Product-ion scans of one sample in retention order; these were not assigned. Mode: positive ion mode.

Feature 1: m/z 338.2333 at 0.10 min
Mass: 59.063 60.066 60.083 88.114 101.061 149.022 216.949 256.968 279.090 280.097 296.958 321.188
RelativeIntensity: 10000 1811 1583 328 378 415 356 459 239 480 247 706

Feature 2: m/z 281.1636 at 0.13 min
Mass: 121.026 122.031 123.036 149.023 150.027 151.028 205.085 206.088 207.091 281.166
RelativeIntensity: 326 310 309 5288 7271 10000 567 1067 2100 2664

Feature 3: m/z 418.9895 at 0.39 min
Mass: 90.977 104.992 172.979 173.083 186.994 254.982 268.998 336.993 337.061 351.002 418.988
RelativeIntensity: 218 3599 1497 303 8398 7749 10000 581 261 391 8506

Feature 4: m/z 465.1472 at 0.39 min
Mass: 104.992 186.994 301.141 465.147
RelativeIntensity: 632 1852 10000 1870

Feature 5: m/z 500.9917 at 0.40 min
Mass: 104.993 172.980 186.994 254.982 268.998 336.984 351.004 418.988 433.000 500.987
RelativeIntensity: 1405 662 5864 4104 8940 813 1023 4631 2383 10000

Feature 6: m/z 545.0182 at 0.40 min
Mass: 135.002 186.994 217.005 217.078 268.997 299.008 299.082 381.009 381.087 433.002 463.010 463.108 484.955 545.014
RelativeIntensity: 4199 994 587 852 1298 9434 311 755 726 542 3088 374 292 10000

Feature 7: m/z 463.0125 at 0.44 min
Mass: 135.002 186.989 217.004 268.995 299.009 299.126 320.933 380.963 381.090 381.127 402.934 403.094 419.020 463.016
RelativeIntensity: 4854 522 780 638 10000 585 619 605 858 583 1611 636 1002 5337

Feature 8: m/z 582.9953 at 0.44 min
Mass: 104.993 172.983 186.996 254.985 268.999 396.980 418.991 433.000 479.002 500.989 501.005 522.911 539.030 583.000
RelativeIntensity: 1329 1028 3040 2114 7407 1310 3894 4531 1167 2585 995 1219 1238 10000

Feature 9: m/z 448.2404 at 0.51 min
Mass: 59.063 60.071 105.070 119.084 387.156 387.174 387.190 389.185 413.174 413.191 431.166 431.191 431.226 448.242
RelativeIntensity: 1241 432 983 212 318 286 318 766 611 385 302 2769 202 10000

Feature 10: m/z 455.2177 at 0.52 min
Mass: 69.045 93.068 105.080 267.127 350.988 376.889 387.154 387.180 387.191 414.261 437.153 437.173 455.214
RelativeIntensity: 4160 141 300 958 274 284 288 2111 288 596 459 153 10000

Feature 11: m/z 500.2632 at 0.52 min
Mass: 88.111 105.069 114.092 121.064 147.064 267.122 387.179 465.164 465.205 500.263
RelativeIntensity: 378 1876 257 1052 446 1155 10000 294 238 5698

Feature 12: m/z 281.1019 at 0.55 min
Mass: 57.071 93.069 119.049 122.030 123.036 149.022 150.025 151.027 203.057 205.078 205.091 206.088 207.090 281.101
RelativeIntensity: 242 231 509 442 598 5283 7705 10000 304 248 401 375 1946 1111

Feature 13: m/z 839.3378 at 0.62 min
Mass: 425.136 453.164 839.343
RelativeIntensity: 2542 10000 2317

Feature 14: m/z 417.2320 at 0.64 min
Mass: 113.060 119.085 120.090 121.094 135.076 136.081 137.083 139.128 283.154 292.885 335.124 398.966
RelativeIntensity: 241 10000 6849 2789 1880 610 265 267 1524 388 967 452

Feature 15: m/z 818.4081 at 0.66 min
Mass: 105.071 119.085 135.078 267.118 281.141 387.176 397.199 404.207 415.212 432.237 818.413
RelativeIntensity: 242 1095 250 231 700 2673 308 1649 10000 5591 4390

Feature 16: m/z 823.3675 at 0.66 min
Mass: 409.163 437.193 823.366
RelativeIntensity: 2365 10000 4360

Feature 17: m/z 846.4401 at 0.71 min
Mass: 119.085 281.137 415.208 432.235 846.443
RelativeIntensity: 850 468 10000 5386 4136

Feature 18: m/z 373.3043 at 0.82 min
Mass: 59.062 245.231 263.237 268.965 268.995 271.943 310.900 315.262 330.921 355.205 356.109 356.246 356.299 373.306
RelativeIntensity: 5537 254 204 275 246 1147 592 660 349 226 962 317 181 10000

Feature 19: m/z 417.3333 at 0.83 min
Mass: 59.063 119.084 120.090 121.093 139.122 216.956 312.892 320.287 335.124 356.911 357.147 399.187 400.259 417.333
RelativeIntensity: 2498 1008 734 260 347 238 327 362 645 480 229 415 289 10000

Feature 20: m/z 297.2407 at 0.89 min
Mass: 57.071 121.027 122.033 149.022 150.026 205.083 206.088 280.161 281.048 297.243
RelativeIntensity: 212 211 262 10000 9053 735 2217 4258 316 1199

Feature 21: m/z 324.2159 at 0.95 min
Mass: 88.112 149.023 195.062 201.042 205.085 230.244 263.987 279.093 279.115 279.163 289.159 307.186 307.202 324.217
RelativeIntensity: 294 4282 563 166 2095 1555 305 405 196 4536 479 370 274 10000

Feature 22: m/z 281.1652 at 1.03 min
Mass: 121.027 122.031 123.033 149.022 150.026 151.027 205.085 206.088 207.090 281.164
RelativeIntensity: 378 404 243 5200 7554 10000 338 744 1846 2820

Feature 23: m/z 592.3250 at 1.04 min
Mass: 59.066 88.112 128.954 133.088 177.110 230.251 495.396 495.417 512.408 530.061 530.849 575.270 575.388 592.328
RelativeIntensity: 128 1616 147 96 234 84 432 103 1194 85 85 89 388 10000

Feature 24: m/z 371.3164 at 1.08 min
Mass: 59.063 111.044 129.052 166.950 194.974 266.982 268.263 268.974 275.276 308.960 355.061 355.110
RelativeIntensity: 3767 500 745 1279 261 317 10000 3191 266 235 252 252

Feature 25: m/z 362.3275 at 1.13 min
Mass: 146.114 164.080 256.262 257.965 258.014 260.957 277.205 300.289 302.145 309.246 327.198 327.255 345.272 362.325
RelativeIntensity: 243 232 279 258 291 390 391 2281 303 595 303 1467 853 10000

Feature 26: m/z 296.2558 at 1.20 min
Mass: 121.028 149.023 205.086 279.159 296.256
RelativeIntensity: 326 10000 1791 2371 1382

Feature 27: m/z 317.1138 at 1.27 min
Mass: 98.976 128.954 196.945 216.943 230.247 256.258 256.964 257.063 274.975 282.242 298.894 298.941 300.221 317.116
RelativeIntensity: 663 258 239 366 258 692 6489 227 235 429 343 368 270 10000

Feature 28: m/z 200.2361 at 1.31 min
Mass: 54.988 57.074 71.087 71.952 98.976 116.987 140.002 158.995 159.033 200.235
RelativeIntensity: 558 229 220 381 10000 267 2091 416 1048 5938

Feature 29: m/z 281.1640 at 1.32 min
Mass: 121.028 122.036 123.037 149.022 150.025 151.028 198.089 205.085 206.087 207.090 281.166
RelativeIntensity: 381 403 314 5190 7461 10000 222 226 773 1689 2551

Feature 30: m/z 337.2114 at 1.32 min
Mass: 59.062 214.950 216.952 258.968 279.097 337.212
RelativeIntensity: 10000 226 718 279 413 5479

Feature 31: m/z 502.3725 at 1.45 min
Mass: 88.114 89.062 121.065 133.084 165.089 177.113 209.114 247.201 253.146 291.231 359.203 484.304 485.348 502.374
RelativeIntensity: 194 140 266 265 352 198 215 215 118 801 1862 184 4609 10000

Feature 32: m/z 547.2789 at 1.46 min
Mass: 59.063 119.087 133.087 177.117 247.200 292.235 382.889 403.215 404.239 503.009 530.365 530.387 545.550 547.279
RelativeIntensity: 1127 125 103 89 98 224 138 138 122 102 797 128 173 10000

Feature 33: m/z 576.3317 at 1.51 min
Mass: 88.113 149.024 205.081 205.089 206.095 279.157 280.155 280.167 281.161 479.395 496.422 515.932 559.386 576.330
RelativeIntensity: 2336 205 131 118 199 477 320 212 257 696 1674 161 139 10000

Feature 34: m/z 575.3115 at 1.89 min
Mass: 59.062 149.022 150.026 205.085 206.088 279.158 280.161 296.183 297.116 297.238 454.955 514.939 517.376 575.312
RelativeIntensity: 756 689 248 534 415 1433 1118 79 63 60 71 55 83 10000

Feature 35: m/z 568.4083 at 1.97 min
Mass: 104.108 184.073 492.342 510.355 568.408
RelativeIntensity: 211 1124 719 10000 1469

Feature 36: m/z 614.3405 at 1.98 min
Mass: 104.107 451.218 473.265 532.336 554.314 614.337
RelativeIntensity: 308 2120 3386 10000 1207 7505

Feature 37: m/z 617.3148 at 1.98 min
Mass: 327.283 451.235 473.262 473.290 532.338 534.342 535.347 555.322 557.321 617.316
RelativeIntensity: 229 275 3208 345 10000 240 630 244 337 9077

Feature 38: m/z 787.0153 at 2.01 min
Mass: 473.262 532.335 533.334 787.009
RelativeIntensity: 1971 10000 407 2603

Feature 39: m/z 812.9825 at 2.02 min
Mass: 104.102 104.113 473.251 473.278 473.292 510.361 532.334 533.343 702.280 782.799 812.978
RelativeIntensity: 242 516 954 795 397 248 9653 703 194 307 10000

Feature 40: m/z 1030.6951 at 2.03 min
Mass: 510.351 532.335 1019.704 1020.698 1030.688
RelativeIntensity: 1127 1108 6465 1039 10000

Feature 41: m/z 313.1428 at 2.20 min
Mass: 91.054 121.029 149.022 205.085 239.074 295.184 295.199 296.196 296.219 313.146
RelativeIntensity: 8467 265 10000 3799 670 304 207 331 227 5488

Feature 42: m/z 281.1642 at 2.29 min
Mass: 121.027 122.032 149.023 150.026 151.027 205.084 206.088 207.090 281.165
RelativeIntensity: 247 368 5195 7393 10000 334 862 1934 2717

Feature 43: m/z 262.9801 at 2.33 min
Mass: 83.001 101.007 101.012 104.992 105.008 143.018 143.034 143.055 162.034 180.979 203.071 203.117 204.940 262.980
RelativeIntensity: 1135 687 989 6177 1071 2426 721 2499 614 1783 859 2347 1438 10000

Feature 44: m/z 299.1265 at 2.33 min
Mass: 96.953 130.938 151.031 152.038 153.009 180.978 187.000 217.080 239.094 243.065 280.952 281.246 282.158 299.129
RelativeIntensity: 1488 8042 377 881 986 412 10000 451 853 3599 514 411 721 6836

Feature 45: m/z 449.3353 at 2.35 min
Mass: 59.063 88.114 128.953 171.148 221.004 344.953 345.017 384.907 389.065 391.384 414.288 449.335
RelativeIntensity: 4424 147 445 474 116 436 291 230 309 310 159 10000

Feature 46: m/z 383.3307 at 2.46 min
Mass: 104.995 300.193 301.140 323.225 365.304 383.331
RelativeIntensity: 176 224 7500 232 164 10000

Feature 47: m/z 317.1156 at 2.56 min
Mass: 88.109 98.976 128.951 168.946 196.953 210.990 214.949 256.965 257.967 259.076 274.970 282.253 298.894 317.114
RelativeIntensity: 148 246 208 128 180 129 159 3345 191 143 131 149 342 10000

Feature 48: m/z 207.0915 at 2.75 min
Mass: 62.984 64.982 65.047 105.030 105.954 127.070 148.111 151.027 165.923 165.955 188.879 189.099 189.123 207.095
RelativeIntensity: 865 1758 879 1676 1122 1229 1658 3684 1755 6318 2622 1499 2249 10000

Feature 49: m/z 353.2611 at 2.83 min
Mass: 74.098 75.100 128.955 181.084 202.922 232.916 248.966 256.962 270.108 280.099 292.973 293.091 321.274 353.264
RelativeIntensity: 2113 654 366 237 553 403 185 188 193 699 276 201 368 10000

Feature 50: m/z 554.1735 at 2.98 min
Mass: 207.031 223.063 266.999 281.051 297.081 341.017 355.070 371.101 429.087 445.121 519.139 537.153 554.175
RelativeIntensity: 712 2195 1481 1858 499 253 6567 10000 219 250 504 1021 3115

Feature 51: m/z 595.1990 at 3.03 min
Mass: 59.063 256.957 317.116 317.211 470.927 532.907 534.862 535.118 535.131 535.189 595.203
RelativeIntensity: 1820 119 1558 88 81 57 86 215 57 244 10000

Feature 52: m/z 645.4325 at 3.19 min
Mass: 301.141 367.281 645.433
RelativeIntensity: 10000 1227 2343

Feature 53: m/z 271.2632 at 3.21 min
Mass: 57.074 62.983 69.078 81.074 127.086 127.957 170.079 187.132 187.146 211.172 229.147 229.162 253.217 271.265
RelativeIntensity: 431 604 1422 342 643 430 248 1300 260 1105 576 576 1512 10000

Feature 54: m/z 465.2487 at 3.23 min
Mass: 120.972 186.998 213.002 301.133 301.152 367.281 375.237 383.263 391.213 405.208 405.225 428.886 430.267 465.248
RelativeIntensity: 376 201 571 891 339 375 568 1292 1484 295 295 405 203 10000

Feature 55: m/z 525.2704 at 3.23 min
Mass: 213.003 391.212 465.252 525.271
RelativeIntensity: 509 2096 10000 4500

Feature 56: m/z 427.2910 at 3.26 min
Mass: 82.945 105.031 149.021 175.042 293.232 327.298 341.131 367.263 368.285 383.175 383.200 385.286 409.290 427.288
RelativeIntensity: 498 854 734 3120 1135 420 379 1021 1927 1552 508 671 636 10000

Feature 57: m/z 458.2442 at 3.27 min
Mass: 153.020 205.997 324.182 327.286 398.194 398.206 398.222 398.290 423.303 440.230 441.293 441.330 441.365 458.242
RelativeIntensity: 264 1290 3501 2820 304 243 689 486 481 1406 405 640 384 10000

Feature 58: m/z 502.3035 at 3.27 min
Mass: 309.206 310.203 327.278 335.244 359.203 376.960 383.244 384.262 442.205 443.267 444.258 461.235 485.348 502.309
RelativeIntensity: 5767 475 287 291 571 555 1097 435 1246 10000 669 1522 1212 2585

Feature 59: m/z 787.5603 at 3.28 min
Mass: 309.208 383.246 401.258 443.264 635.493 653.501 695.515 727.537 787.554
RelativeIntensity: 1282 611 398 6846 581 595 266 3093 10000

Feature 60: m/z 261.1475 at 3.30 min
Mass: 98.975 99.979 140.000 141.005 158.992 159.033 160.000 160.039 200.026 201.064 201.093 244.131 244.173 261.150
RelativeIntensity: 10000 2548 3015 2969 2043 2943 874 934 1179 1621 945 1302 595 2117

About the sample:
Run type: standard
Material: lipid standards
Method: positive mode QTOF
Project: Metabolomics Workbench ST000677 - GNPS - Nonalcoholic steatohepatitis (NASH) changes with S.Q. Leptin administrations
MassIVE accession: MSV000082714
